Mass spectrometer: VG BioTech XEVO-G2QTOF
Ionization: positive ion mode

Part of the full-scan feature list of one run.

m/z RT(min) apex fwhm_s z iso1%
630.200 4.88 4.2e3 3 1 38
777.253 4.89 4.4e4 3 1 42
780.258 4.89 1.6e3 3 1 22
1104.409 4.91 2.0e3 2 1 46
495.162 4.92 1.6e3 3 - -
439.195 4.92 3.1e3 3 1 24
191.142 4.93 4.3e3 3 1 16
457.206 4.93 2.2e3 2 1 25
618.236 4.93 1.6e3 3 - -
163.038 4.94 3.3e3 3 1 13
314.138 4.95 1.7e3 3 - -
834.273 4.96 3.0e4 3 1 45
620.252 4.96 1.3e4 3 1 34
630.271 4.97 1.7e3 4 - -
777.252 5.01 8.0e3 3 - -
778.256 5.01 3.4e3 3 - -
219.174 5.02 2.4e3 3 - -
608.151 5.03 1.0e4 7 - -
545.201 5.03 4.3e3 4 1 30
201.163 5.03 2.3e3 3 1 12
1151.340 5.03 2.3e3 4 - -
1250.312 5.03 1.7e3 2 - -
527.190 5.04 2.4e4 4 1 30
607.147 5.04 3.3e4 8 - -
625.158 5.04 1.5e4 4 1 31
1249.306 5.04 2.3e3 3 - -
627.158 5.04 1.7e3 2 - -
529.196 5.05 1.7e3 4 - -
497.216 5.05 3.9e3 3 1 33
595.183 5.06 1.7e3 3 - -
613.194 5.06 3.3e3 3 1 40
284.128 5.06 1.8e3 3 - -
1134.315 5.06 1.7e3 1 - -
463.170 5.06 1.6e3 1 - -
1133.327 5.07 3.6e3 3 1 51
630.272 5.08 6.7e3 3 1 36
725.373 5.08 1.5e3 3 - -
648.283 5.09 2.3e3 3 - -
361.091 5.09 9.8e3 6 - -
1133.347 5.09 1.8e3 1 - -
491.169 5.09 3.2e4 6 1 31
649.178 5.09 4.6e3 6 1 37
268.133 5.09 2.3e3 3 - -
467.241 5.09 1.8e3 3 1 25
749.290 5.09 1.5e3 1 1 34
482.189 5.10 3.6e3 6 1 23
362.094 5.10 2.3e3 5 1 14
648.175 5.10 1.3e4 6 - -
1018.356 5.10 8.0e3 9 - -
191.143 5.10 1.7e3 3 - -
481.185 5.10 1.2e4 6 - -
1017.353 5.10 1.4e4 9 - -
1116.323 5.11 3.5e3 6 - -
1019.357 5.11 2.8e3 5 - -
463.175 5.11 2.3e3 6 - -
632.216 5.11 2.4e4 3 1 35
589.137 5.11 7.9e3 6 - -
1117.324 5.12 1.5e3 5 - -
1256.364 5.12 5.9e3 3 1 59
1115.319 5.12 5.5e3 5 - -
634.218 5.12 2.9e3 3 - -
590.140 5.13 2.5e3 6 1 35
493.179 5.13 1.8e3 1 - -
314.139 5.17 2.9e4 3 1 21
623.146 5.18 1.5e3 4 - -
642.185 5.18 1.8e3 10 - -
525.176 5.19 1.7e3 3 - -
623.142 5.19 1.6e3 3 1 33
509.180 5.20 1.2e5 11 1 31
723.361 5.20 3.5e3 2 1 44
643.291 5.23 1.6e3 1 1 51
593.160 5.23 2.9e3 1 - -
1117.336 5.23 1.6e3 2 - -
763.262 5.24 1.5e3 3 - -
761.260 5.25 1.0e4 3 1 42
597.202 5.25 2.4e3 3 - -
611.168 5.26 1.5e3 5 - -
507.166 5.27 1.6e3 3 - -
1137.363 5.27 5.5e3 3 1 60
609.164 5.27 1.4e4 6 1 32
591.154 5.27 4.2e4 5 1 31
344.149 5.28 8.6e3 3 1 20
465.191 5.28 2.7e3 5 - -
818.281 5.28 2.7e3 3 1 42
493.186 5.30 1.0e4 6 1 32
511.196 5.30 2.4e4 5 1 32
483.202 5.30 5.1e3 6 1 28
363.108 5.30 2.1e3 4 - -
650.192 5.31 3.6e3 4 1 31
672.213 5.33 2.6e3 3 1 37
630.273 5.34 5.8e3 3 1 37
737.339 5.34 1.8e3 1 - -
553.246 5.34 2.5e3 3 1 40
335.163 5.34 1.7e3 4 - -
453.264 5.34 1.6e3 3 - -
219.174 5.34 1.5e3 8 - -
705.341 5.35 1.7e3 3 - -
761.259 5.37 1.9e3 3 - -
495.201 5.40 1.6e3 4 1 33
565.211 5.40 9.2e3 3 1 32
593.168 5.42 1.5e3 4 - -
1251.314 5.44 1.6e3 6 - -
666.186 5.44 2.9e3 8 - -
545.201 5.45 1.6e4 8 - -
1151.340 5.45 8.8e3 7 - -
627.160 5.45 2.8e3 9 - -
1153.346 5.45 2.3e3 5 - -
466.271 5.45 1.9e3 2 - -
527.191 5.45 5.1e4 11 1 32
1250.309 5.45 2.8e3 6 - -
137.132 5.45 3.7e3 3 - -
546.205 5.46 5.0e3 8 - -
295.102 5.46 2.3e3 3 1 10
1152.343 5.46 5.4e3 7 - -
529.197 5.46 3.5e3 11 - -
494.295 5.46 2.6e3 3 - -
466.263 5.46 2.3e3 3 - -
1249.308 5.47 4.4e3 7 - -
1169.352 5.47 2.7e3 7 1 66
625.158 5.50 2.4e4 9 1 31
607.148 5.51 3.9e3 4 - -
509.179 5.56 1.9e4 4 - -
510.183 5.57 5.8e3 4 - -
672.209 5.58 2.9e3 3 1 36
625.253 5.59 4.0e3 3 1 43
209.117 5.61 1.8e3 3 1 14
643.263 5.61 1.6e3 2 1 41
674.226 5.62 4.1e3 3 1 34
588.263 5.66 2.2e3 3 1 35
625.255 5.68 2.4e3 3 - -
544.217 5.69 1.6e3 4 - -
509.179 5.70 3.7e4 4 1 29
527.190 5.70 1.7e4 4 1 30
491.169 5.70 4.5e3 3 - -
636.318 5.70 8.4e3 3 1 37
511.190 5.71 3.9e3 4 1 21
492.171 5.71 1.5e3 3 - -
529.202 5.71 3.6e3 3 1 29
717.308 5.74 1.7e3 3 - -
690.222 5.76 5.8e3 3 1 34
599.202 5.78 1.5e3 2 1 26
597.200 5.78 1.4e4 4 - -
431.222 5.78 2.6e3 4 1 35
598.203 5.79 4.2e3 4 - -
547.199 5.79 1.6e3 5 - -
449.231 5.80 1.9e3 4 1 43
1217.318 5.83 1.7e3 4 - -
1140.367 5.84 1.8e3 4 1 30
511.196 5.84 1.1e4 7 - -
1021.386 5.84 1.6e3 3 - -
612.168 5.84 1.5e3 4 - -
483.201 5.84 3.2e4 7 1 31
529.207 5.84 8.7e3 5 1 25
609.164 5.84 5.7e4 8 1 33
1137.362 5.84 2.1e4 5 - -
1119.350 5.85 5.3e3 5 1 60
1138.365 5.85 1.3e4 5 1 42
512.200 5.85 2.9e3 7 1 25
203.179 5.85 1.6e3 3 - -
611.166 5.85 7.3e3 7 - -
650.192 5.86 2.8e3 6 - -
485.208 5.86 1.9e3 6 1 13
249.184 5.86 1.7e3 3 - -
497.235 5.86 2.1e3 3 1 30
530.209 5.87 2.0e3 3 - -
690.222 5.91 4.2e3 3 - -
691.228 5.92 1.8e3 2 - -
611.168 5.95 2.1e3 2 - -
643.384 5.95 1.9e3 3 1 36
909.446 5.95 1.6e3 3 1 61
203.179 5.95 2.1e3 4 1 21
563.194 5.96 4.5e3 6 1 37
600.295 5.98 2.3e3 3 - -
662.264 5.98 2.0e3 3 - -
545.216 6.00 1.7e3 1 1 25
509.180 6.02 7.5e4 4 1 31
491.170 6.03 2.2e4 3 1 29
544.218 6.03 8.5e3 4 1 31
1017.353 6.03 3.1e3 3 1 73
572.249 6.03 2.7e3 5 - -
565.147 6.03 4.6e3 4 - -
211.133 6.05 2.1e3 3 - -
527.191 6.08 3.1e3 3 - -
603.188 6.16 2.1e3 2 - -
585.178 6.18 1.9e3 3 1 33
603.190 6.18 2.0e3 8 1 35
511.196 6.20 7.1e3 3 1 28
493.185 6.20 1.9e3 3 - -
674.228 6.26 7.0e3 3 1 42
708.367 6.30 3.0e3 3 1 29
707.364 6.30 7.8e3 3 - -
572.248 6.32 1.9e3 4 1 32
544.218 6.33 5.0e3 5 1 30
523.194 6.33 2.4e3 3 - -
509.180 6.33 4.5e4 4 1 32
219.174 6.33 5.2e3 3 - -
1070.404 6.33 1.7e3 3 1 63
121.101 6.33 2.1e3 4 - -
565.147 6.34 2.1e3 5 - -
565.209 6.41 4.2e3 3 1 29
674.227 6.43 2.4e3 3 1 37
625.256 6.44 2.0e3 3 - -
535.236 6.46 3.9e3 3 - -
553.247 6.47 4.9e3 4 - -
529.191 6.48 1.8e3 4 1 42
709.381 6.48 2.8e3 2 - -
618.310 6.51 1.8e3 3 - -
549.153 6.61 2.2e3 4 1 30
493.186 6.61 4.7e4 4 1 31
511.196 6.61 7.2e3 4 1 31
449.196 6.61 1.9e3 3 1 32
565.148 6.61 1.7e3 2 - -
1037.379 6.62 2.8e3 2 1 55
1021.384 6.62 1.7e3 2 - -
527.192 6.62 9.0e4 4 1 34
509.181 6.62 7.7e3 3 1 32
333.086 6.64 1.7e3 5 - -
535.237 6.65 1.8e3 4 1 29
467.243 6.65 3.5e3 3 - -
504.279 6.67 1.9e3 2 - -
504.284 6.68 1.7e3 1 1 30
525.211 6.68 1.9e3 3 1 25
441.301 6.80 1.8e3 3 1 28
509.181 6.84 1.5e3 3 - -
177.054 7.43 3.5e3 4 - -
149.023 7.43 3.2e3 4 - -
449.233 7.46 4.2e3 4 1 33
1023.390 7.70 2.1e3 3 1 22
325.088 7.71 2.6e3 5 2 40
511.197 7.71 9.7e4 4 - -
1021.385 7.71 1.1e4 3 - -
493.186 7.71 5.9e3 4 1 31
512.200 7.71 3.2e4 4 1 19
1022.389 7.71 6.5e3 3 - -
528.223 7.71 2.3e3 4 1 31
549.153 7.72 2.7e3 4 1 28
353.268 8.38 1.6e3 3 - -
478.293 9.07 1.5e3 3 - -
520.340 9.11 3.5e3 4 - -
353.268 9.18 1.6e3 4 - -
112.018 10.72 2.5e3 33 - -
111.020 10.73 5.8e3 96 - -
268.272 10.89 1.8e3 5 - -
267.268 10.93 6.9e3 7 - -
283.263 10.97 6.7e3 8 - -
637.265 11.00 1.1e4 3 1 33
636.259 11.01 5.9e3 3 - -
338.342 11.04 5.8e3 4 1 23
281.247 11.04 1.9e3 11 1 19
85.076 11.07 1.5e3 44 1 10
256.263 11.07 4.9e3 2 1 20
270.279 11.08 3.0e3 3 1 21
620.263 11.10 7.3e3 3 - -
621.270 11.10 2.2e4 2 1 37
144.982 11.11 1.8e3 21 - -
282.279 11.11 5.0e3 3 - -
609.271 11.12 1.6e3 1 1 37
190.957 11.13 4.3e3 104 1 6
149.931 11.14 3.8e3 110 - -
188.958 11.14 4.5e3 102 - -
147.931 11.17 4.2e3 109 - -
224.165 11.18 6.0e3 30 - -
593.276 11.18 1.3e4 2 1 40
592.269 11.18 2.7e3 3 - -
101.071 11.19 3.0e3 24 - -
271.275 11.20 4.5e3 3 1 20
338.342 11.29 4.8e3 4 1 29
623.286 11.32 4.7e3 3 - -
624.289 11.33 1.9e3 2 1 25
142.122 11.38 2.5e3 41 1 14
606.284 11.40 4.0e3 4 - -
607.291 11.40 4.1e4 3 1 40
645.247 11.40 3.4e3 4 1 34
310.310 11.47 1.6e3 2 - -
281.295 11.48 3.1e3 4 - -
391.284 11.49 3.9e3 4 - -
429.240 11.49 3.7e3 3 - -
149.023 11.50 1.8e3 4 - -
897.591 11.50 1.6e3 4 - -
853.567 11.53 1.5e3 6 - -
765.512 11.55 1.5e3 6 - -
721.488 11.56 1.8e3 7 - -
677.461 11.56 1.9e3 2 - -
633.435 11.58 1.7e3 5 - -
677.458 11.59 1.7e3 2 - -
338.342 11.89 1.8e4 3 1 24
465.334 12.11 2.9e3 5 - -
557.097 12.44 1.6e3 4 - -
144.982 12.57 2.0e3 5 - -
102.128 12.59 2.2e3 6 1 10
128.107 12.68 1.6e3 7 - -
224.168 12.73 1.9e3 1 - -
284.911 12.77 1.5e3 1 - -
251.139 12.77 9.7e3 1 1 14
151.035 12.77 4.6e3 1 - -
142.123 12.77 3.6e3 7 - -
250.131 12.77 2.2e3 2 - -
121.064 12.77 2.0e3 1 1 14
184.986 12.78 6.8e4 0 1 6
140.995 12.78 1.9e4 0 - -
139.988 12.78 1.8e4 0 - -
381.080 12.78 1.6e4 1 1 13
143.959 12.78 8.1e3 0 - -
90.506 12.78 7.4e3 1 - -
142.991 12.78 7.0e3 0 1 7
141.984 12.78 6.8e3 0 - -
365.106 12.78 4.0e3 1 1 13
182.962 12.78 3.6e3 2 - -
106.086 12.78 3.6e3 1 1 5
176.092 12.78 3.6e3 1 - -
188.979 12.78 3.2e3 0 - -
249.124 12.78 3.1e3 1 - -
145.954 12.78 3.1e3 1 - -
160.097 12.78 2.9e3 1 - -
112.519 12.78 2.9e3 1 - -
91.504 12.78 2.8e3 0 - -
433.147 12.78 2.7e3 1 1 18
223.989 12.78 6.2e3 2 1 17
138.055 12.78 1.6e3 1 - -
94.045 12.78 1.5e3 1 - -
445.050 12.78 1.5e3 1 1 21
130.050 12.79 1.8e3 2 - -
195.994 12.79 1.8e3 4 - -
188.979 12.79 1.8e3 2 - -
139.988 12.80 1.3e4 2 - -
143.958 12.80 4.8e3 2 - -
182.985 12.80 2.8e3 2 - -
186.981 12.80 1.3e4 2 - -
141.983 12.80 4.8e3 2 - -
113.017 12.80 3.5e3 2 - -
111.020 12.80 4.7e4 3 - -
112.018 12.80 2.1e4 2 - -
112.519 12.80 3.2e3 2 - -
156.990 12.80 2.5e3 2 - -
185.988 12.80 2.1e3 2 - -
90.506 12.80 8.2e3 2 - -
111.521 12.80 6.0e3 2 - -
91.504 12.80 3.3e3 2 - -
131.533 12.80 1.8e3 3 - -
141.958 12.80 1.7e3 2 - -
282.911 12.95 1.6e3 4 - -
241.884 12.95 2.0e3 6 - -
110.020 13.00 5.0e3 10 - -
89.506 13.00 1.8e3 9 - -
154.990 13.03 2.3e3 9 1 8
182.985 13.05 3.7e3 20 - -
113.963 13.06 2.2e3 24 - -
186.956 13.14 2.0e3 22 - -
128.950 13.17 1.6e3 23 - -
158.961 13.18 6.4e3 33 - -
130.966 13.25 3.2e3 28 - -
118.942 13.96 2.1e3 33 - -
